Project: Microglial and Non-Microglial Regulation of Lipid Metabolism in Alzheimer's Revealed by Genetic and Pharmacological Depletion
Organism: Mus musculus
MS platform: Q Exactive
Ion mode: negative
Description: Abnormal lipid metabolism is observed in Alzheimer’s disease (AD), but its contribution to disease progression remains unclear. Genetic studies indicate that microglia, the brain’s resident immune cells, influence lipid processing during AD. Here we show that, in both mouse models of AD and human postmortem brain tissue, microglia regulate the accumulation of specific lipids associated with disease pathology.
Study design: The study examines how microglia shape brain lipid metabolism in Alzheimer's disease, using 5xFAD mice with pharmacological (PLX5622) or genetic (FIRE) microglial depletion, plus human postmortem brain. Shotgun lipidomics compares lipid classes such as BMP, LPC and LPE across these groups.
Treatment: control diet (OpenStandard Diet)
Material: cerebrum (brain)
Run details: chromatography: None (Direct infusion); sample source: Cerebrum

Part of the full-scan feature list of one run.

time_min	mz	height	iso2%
3.59	578.273	8.6e4	-
3.59	954.840	2.8e4	-
3.59	724.945	2.7e4	-
3.59	989.087	2.4e4	-
3.60	890.636	2.2e5	-
3.60	816.574	1.7e5	-
3.60	906.632	1.7e5	-
3.60	878.601	1.7e5	-
3.60	834.580	1.5e5	-
3.60	892.928	1.5e5	-
3.60	761.491	1.4e5	-
3.60	642.944	1.3e5	-
3.60	812.540	1.3e5	-
3.60	742.938	1.2e5	-
3.60	750.498	1.1e5	-
3.60	759.464	1.0e5	-
3.60	659.945	1.0e5	-
3.60	842.931	9.2e4	-
3.60	806.546	8.6e4	-
3.60	724.484	8.0e4	-
3.60	576.952	7.6e4	-
3.60	772.484	7.2e4	-
3.60	858.925	7.1e4	-
3.60	725.490	7.1e4	-
3.60	860.589	7.0e4	-
3.60	726.499	6.4e4	-
3.60	760.485	6.2e4	-
3.60	892.615	5.8e4	-
3.60	887.607	5.6e4	-
3.60	808.929	5.5e4	-
3.60	914.531	5.1e4	-
3.60	704.406	5.1e4	-
3.60	821.543	4.9e4	-
3.60	876.621	4.9e4	-
3.60	843.591	4.7e4	-
3.60	620.919	4.6e4	-
3.60	855.498	4.5e4	-
3.60	829.462	4.3e4	-
3.60	774.527	4.3e4	-
3.60	876.428	4.3e4	-
3.60	802.406	4.2e4	-
3.60	957.128	4.1e4	-
3.60	660.446	3.9e4	-
3.60	889.481	3.8e4	-
3.60	868.948	3.8e4	-
3.60	852.573	3.8e4	-
3.60	934.940	3.5e4	-
3.60	710.468	3.4e4	-
3.60	826.432	3.3e4	-
3.60	703.516	3.3e4	-
3.60	747.496	3.3e4	-
3.60	584.355	3.2e4	-
3.60	919.835	3.0e4	-
3.60	720.516	3.0e4	-
3.60	763.000	3.0e4	-
3.60	644.473	2.9e4	-
3.60	651.405	2.9e4	-
3.60	660.551	2.9e4	-
3.60	650.941	2.5e4	-
3.61	904.616	1.9e5	-
3.61	625.942	1.0e5	-
3.61	676.946	5.3e4	-
3.61	713.492	5.1e4	-
3.61	870.620	4.8e4	-
3.61	940.827	4.2e4	-
3.61	891.920	3.8e4	-
3.61	634.335	3.7e4	-
3.61	927.934	3.7e4	-
3.61	723.514	3.3e4	-
3.61	781.531	3.3e4	-
3.61	976.421	3.3e4	-
3.61	722.468	2.6e4	-
3.64	812.542	9.7e4	-
3.64	959.420	2.1e4	-
3.68	756.381	2.7e5	-
3.68	708.435	2.7e5	-
3.68	774.543	2.5e5	-
3.68	824.543	2.1e5	-
3.68	878.601	2.0e5	-
3.68	904.616	1.9e5	-
3.68	816.575	1.9e5	-
3.68	738.502	1.6e5	-
3.68	948.839	1.6e5	-
3.68	814.559	1.1e5	-
3.68	763.509	1.0e5	-
3.68	709.369	1.0e5	-
3.68	862.607	9.1e4	-
3.68	727.508	9.0e4	-
3.68	886.603	8.5e4	-
3.68	623.572	6.3e4	-
3.68	665.439	6.2e4	-
3.68	794.545	6.0e4	-
3.68	772.485	5.8e4	-
3.68	728.558	5.8e4	-
3.68	876.621	4.5e4	-
3.68	784.484	4.5e4	-
3.68	710.971	2.7e4	-
3.68	607.578	2.6e4	-
3.68	679.406	2.3e4	-
3.68	585.312	2.1e4	-
